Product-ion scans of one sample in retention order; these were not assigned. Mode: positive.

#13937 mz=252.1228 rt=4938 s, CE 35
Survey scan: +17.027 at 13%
mz <- c(238.118, 237.215, 234.214, 225.107, 224.213, 210.015, 206.220, 197.112, 195.876, 193.061, 182.189, 167.007, 152.027, 150.973, 146.925, 138.885, 129.131, 94.905)
intensity <- c(143, 93, 171, 43, 178, 35, 107, 94, 37, 999, 73, 25, 22, 821, 25, 29, 35, 28)

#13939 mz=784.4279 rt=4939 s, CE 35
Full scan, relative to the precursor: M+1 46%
mz <- c(622.356, 604.394)
intensity <- c(999, 171)

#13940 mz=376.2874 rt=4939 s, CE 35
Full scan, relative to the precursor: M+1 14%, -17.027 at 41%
mz <- c(359.318, 358.058, 349.211, 334.260, 330.735, 323.986, 317.955, 314.323, 308.348, 301.302, 288.332, 286.049, 282.114, 279.339, 270.041, 235.815, 226.121, 224.171, 164.136, 149.114, 121.136, 118.011)
intensity <- c(57, 296, 27, 51, 28, 25, 23, 64, 21, 31, 32, 21, 113, 22, 20, 44, 999, 30, 23, 24, 56, 29)

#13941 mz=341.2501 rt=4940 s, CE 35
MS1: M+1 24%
mz <- c(323.269, 305.281, 283.145, 247.247, 245.161, 231.063, 217.056, 160.928, 149.188, 146.977, 135.036, 121.014)
intensity <- c(999, 34, 21, 62, 22, 20, 29, 21, 29, 30, 40, 27)

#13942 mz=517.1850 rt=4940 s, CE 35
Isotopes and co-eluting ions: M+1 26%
mz <- c(501.282, 500.216, 499.325, 490.578, 482.933, 474.318, 460.733, 447.166, 437.090, 429.426, 394.410, 389.687, 386.085, 381.288, 370.298, 324.089, 323.164, 322.173, 309.308, 297.155, 292.149, 273.250, 270.895, 268.333, 254.029, 235.080, 225.142, 162.006)
intensity <- c(208, 639, 579, 138, 305, 250, 103, 107, 106, 75, 146, 184, 118, 101, 113, 999, 755, 122, 102, 98, 540, 134, 169, 954, 75, 119, 90, 218)

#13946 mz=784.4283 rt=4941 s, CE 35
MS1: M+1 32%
mz <- c(622.391, 604.447)
intensity <- c(999, 152)

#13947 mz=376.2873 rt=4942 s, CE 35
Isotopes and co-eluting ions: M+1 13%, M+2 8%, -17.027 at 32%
mz <- c(368.110, 361.447, 358.296, 348.160, 347.326, 340.015, 339.223, 335.395, 333.151, 332.330, 330.186, 328.081, 321.373, 320.309, 316.389, 313.274, 312.329, 305.108, 281.332, 256.233, 238.948, 232.742, 226.286, 221.064, 220.094, 163.134, 154.096)
intensity <- c(68, 24, 618, 58, 70, 33, 37, 44, 20, 30, 60, 31, 21, 48, 52, 23, 28, 83, 85, 29, 24, 50, 999, 33, 23, 56, 56)

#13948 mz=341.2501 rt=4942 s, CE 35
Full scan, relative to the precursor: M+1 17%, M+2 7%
mz <- c(323.195, 247.191, 217.146, 146.913, 135.097, 121.024)
intensity <- c(999, 46, 25, 22, 40, 27)

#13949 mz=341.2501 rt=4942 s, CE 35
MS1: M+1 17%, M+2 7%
mz <- c(325.119, 307.332, 247.181)
intensity <- c(999, 73, 22)

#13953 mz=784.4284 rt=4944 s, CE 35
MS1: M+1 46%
mz <- c(622.341, 604.437)
intensity <- c(999, 152)

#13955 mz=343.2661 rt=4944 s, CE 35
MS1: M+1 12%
mz <- c(325.254, 324.402, 314.366, 307.218, 247.268)
intensity <- c(999, 158, 69, 78, 25)

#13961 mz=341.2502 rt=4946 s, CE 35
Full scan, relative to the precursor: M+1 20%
mz <- c(325.237, 314.388, 307.348, 247.218)
intensity <- c(999, 72, 67, 35)

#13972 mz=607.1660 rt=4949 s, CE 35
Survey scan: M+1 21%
mz <- c(589.592, 588.780, 475.083, 403.170, 271.079)
intensity <- c(22, 29, 555, 22, 999)

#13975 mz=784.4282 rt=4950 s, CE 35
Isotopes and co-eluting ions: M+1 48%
mz <- c(767.325, 623.422, 622.431, 605.347, 604.520)
intensity <- c(23, 999, 277, 146, 40)

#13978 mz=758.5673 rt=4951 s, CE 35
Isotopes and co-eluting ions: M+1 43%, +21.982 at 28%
mz <- c(741.311, 740.603, 729.413, 727.083, 722.603, 714.600, 712.386, 707.402, 686.999, 673.594, 659.568, 599.396, 561.641, 554.686, 538.953, 520.805, 513.143, 502.686, 478.259, 476.162, 453.475, 429.232, 414.108, 380.725, 355.296, 340.991, 338.409, 228.745)
intensity <- c(248, 999, 200, 255, 224, 161, 211, 170, 121, 107, 152, 95, 93, 224, 143, 144, 148, 386, 106, 123, 112, 113, 111, 123, 95, 120, 97, 129)

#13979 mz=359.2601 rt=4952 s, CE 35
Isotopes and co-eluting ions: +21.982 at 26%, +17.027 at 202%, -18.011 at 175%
mz <- c(341.346, 340.415, 329.132, 313.196, 311.223, 301.161, 285.052, 105.973)
intensity <- c(461, 999, 147, 21, 21, 40, 20, 56)

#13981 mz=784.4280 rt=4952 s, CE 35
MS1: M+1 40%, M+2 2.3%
mz <- c(623.337, 622.343, 605.366, 604.317)
intensity <- c(999, 183, 179, 41)

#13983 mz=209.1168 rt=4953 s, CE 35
mz <- c(194.017, 191.086, 181.115, 177.163, 167.981, 149.037)
intensity <- c(999, 21, 153, 82, 492, 20)

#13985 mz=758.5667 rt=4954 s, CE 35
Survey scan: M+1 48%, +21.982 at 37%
mz <- c(743.503, 727.376, 714.131, 666.520, 651.403, 624.708, 614.539, 599.827, 596.390, 561.203, 556.473, 539.407, 536.903, 528.208, 502.600, 489.377, 480.428, 449.379, 437.312, 433.296, 410.013, 383.933, 372.188, 327.330, 325.300, 286.993, 281.069, 278.295)
intensity <- c(999, 430, 549, 323, 373, 414, 464, 452, 703, 340, 871, 409, 423, 323, 494, 446, 450, 430, 356, 618, 338, 642, 372, 372, 430, 498, 766, 350)

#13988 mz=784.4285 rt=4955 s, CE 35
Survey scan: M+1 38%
mz <- c(623.382, 622.402, 605.502, 604.460)
intensity <- c(999, 243, 140, 51)

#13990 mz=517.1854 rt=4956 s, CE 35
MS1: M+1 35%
mz <- c(499.448, 498.675, 485.225, 481.308, 458.464, 445.423, 443.326, 429.357, 425.924, 424.389, 411.232, 407.407, 406.453, 385.060, 381.211, 354.921, 327.259, 324.797, 323.139, 294.129, 291.113, 284.852, 271.190, 270.302, 255.158, 233.215, 209.049, 195.174)
intensity <- c(999, 247, 234, 62, 79, 83, 88, 126, 54, 49, 97, 71, 76, 84, 50, 128, 53, 56, 683, 73, 268, 51, 127, 66, 53, 92, 56, 117)

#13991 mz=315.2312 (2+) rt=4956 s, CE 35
mz <- c(300.951, 300.001, 298.013, 297.262, 296.423, 287.216, 286.278, 283.255, 279.240, 273.088, 271.025, 269.133, 265.295, 257.178, 255.186, 241.261, 239.239, 232.983, 227.075, 209.163, 199.234, 175.125, 173.204, 166.978, 157.058, 149.181, 147.024, 133.085)
intensity <- c(113, 136, 80, 898, 723, 127, 176, 999, 102, 152, 86, 147, 115, 80, 275, 67, 62, 267, 136, 99, 73, 733, 116, 76, 60, 67, 65, 74)

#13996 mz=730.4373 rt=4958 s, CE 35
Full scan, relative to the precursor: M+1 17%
mz <- c(712.573, 711.912, 699.529, 694.924, 694.173, 687.925, 677.307, 659.449, 605.689, 550.849, 544.345, 540.173, 537.059, 533.259, 515.461, 504.023, 497.939, 479.823, 467.397, 459.071, 456.472, 449.249, 431.515, 426.901, 396.156, 366.243, 352.332, 248.976)
intensity <- c(89, 378, 78, 583, 362, 71, 285, 259, 87, 107, 93, 112, 67, 897, 999, 81, 67, 151, 144, 111, 84, 104, 79, 114, 98, 96, 118, 105)

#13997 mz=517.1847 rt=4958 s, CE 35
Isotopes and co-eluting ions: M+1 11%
mz <- c(499.287, 498.485, 485.231, 471.427, 457.214, 453.731, 445.118, 443.028, 433.205, 406.339, 392.919, 385.249, 383.286, 369.238, 355.024, 329.159, 323.141, 310.884, 293.214, 291.079, 271.066, 269.268, 255.261, 233.063, 209.136, 198.907, 163.127, 161.080)
intensity <- c(629, 242, 282, 84, 60, 66, 100, 57, 58, 67, 100, 64, 73, 80, 56, 89, 999, 87, 63, 220, 125, 84, 162, 110, 73, 66, 55, 127)

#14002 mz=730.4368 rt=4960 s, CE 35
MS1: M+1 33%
mz <- c(713.147, 712.450, 711.778, 694.998, 694.247, 686.607, 677.347, 672.688, 670.170, 659.107, 648.563, 637.426, 548.551, 533.264, 532.482, 529.422, 515.417, 514.656, 497.467, 491.512, 484.125, 481.208, 441.367, 422.992, 319.360, 292.157, 264.900, 237.258)
intensity <- c(70, 338, 127, 121, 242, 76, 501, 79, 85, 73, 68, 187, 72, 224, 228, 68, 999, 77, 109, 153, 67, 127, 70, 151, 67, 86, 84, 92)

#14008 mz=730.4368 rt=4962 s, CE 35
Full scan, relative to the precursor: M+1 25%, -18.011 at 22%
mz <- c(713.322, 712.214, 711.186, 707.959, 701.835, 694.197, 688.650, 683.797, 677.416, 670.497, 659.341, 649.801, 641.566, 597.552, 583.606, 568.507, 558.941, 533.362, 515.350, 510.253, 497.525, 491.997, 469.218, 430.414, 421.110, 391.297, 238.036, 219.108)
intensity <- c(54, 230, 51, 43, 37, 144, 56, 41, 167, 56, 74, 58, 69, 39, 38, 61, 77, 220, 999, 49, 55, 55, 49, 54, 44, 38, 47, 118)

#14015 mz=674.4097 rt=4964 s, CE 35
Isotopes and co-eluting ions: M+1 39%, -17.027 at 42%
mz <- c(656.249, 655.023, 648.757, 642.007, 630.094, 628.200, 618.669, 616.189, 615.353, 613.886, 599.421, 588.176, 587.144, 577.192, 567.818, 522.429, 494.949, 493.978, 492.216, 487.991, 477.501, 425.404, 321.359, 307.126, 294.090, 289.336, 285.105, 246.313)
intensity <- c(597, 113, 98, 140, 213, 77, 87, 146, 184, 91, 123, 96, 77, 126, 111, 225, 264, 92, 242, 109, 999, 78, 105, 132, 80, 69, 81, 107)

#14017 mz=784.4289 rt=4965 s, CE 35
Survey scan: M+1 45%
mz <- c(622.338, 604.370)
intensity <- c(999, 179)

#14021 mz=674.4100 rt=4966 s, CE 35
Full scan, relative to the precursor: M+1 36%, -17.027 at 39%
mz <- c(656.943, 655.941, 640.103, 629.971, 621.838, 620.917, 616.440, 615.399, 603.384, 586.554, 568.921, 558.201, 541.660, 533.265, 526.182, 523.380, 520.730, 495.051, 477.316, 465.451, 448.379, 425.330, 410.678, 404.964, 402.288, 323.185, 307.242, 245.102)
intensity <- c(233, 427, 61, 74, 104, 126, 115, 194, 75, 75, 64, 100, 72, 196, 98, 139, 101, 289, 999, 103, 70, 136, 61, 70, 165, 66, 131, 65)

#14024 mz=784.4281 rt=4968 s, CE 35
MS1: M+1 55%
mz <- c(622.284, 604.397)
intensity <- c(999, 156)

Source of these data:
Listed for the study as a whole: Petroselinum crispum, blank sample
Mass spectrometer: LTQ-FT (Thermo Fisher Scientific)
Sample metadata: organism: Petroselinum crispum; cultivar: Paramount; tissue: shoot; treatment: greenhouse grown
Project: LC-MS analysis of parsley
Accession: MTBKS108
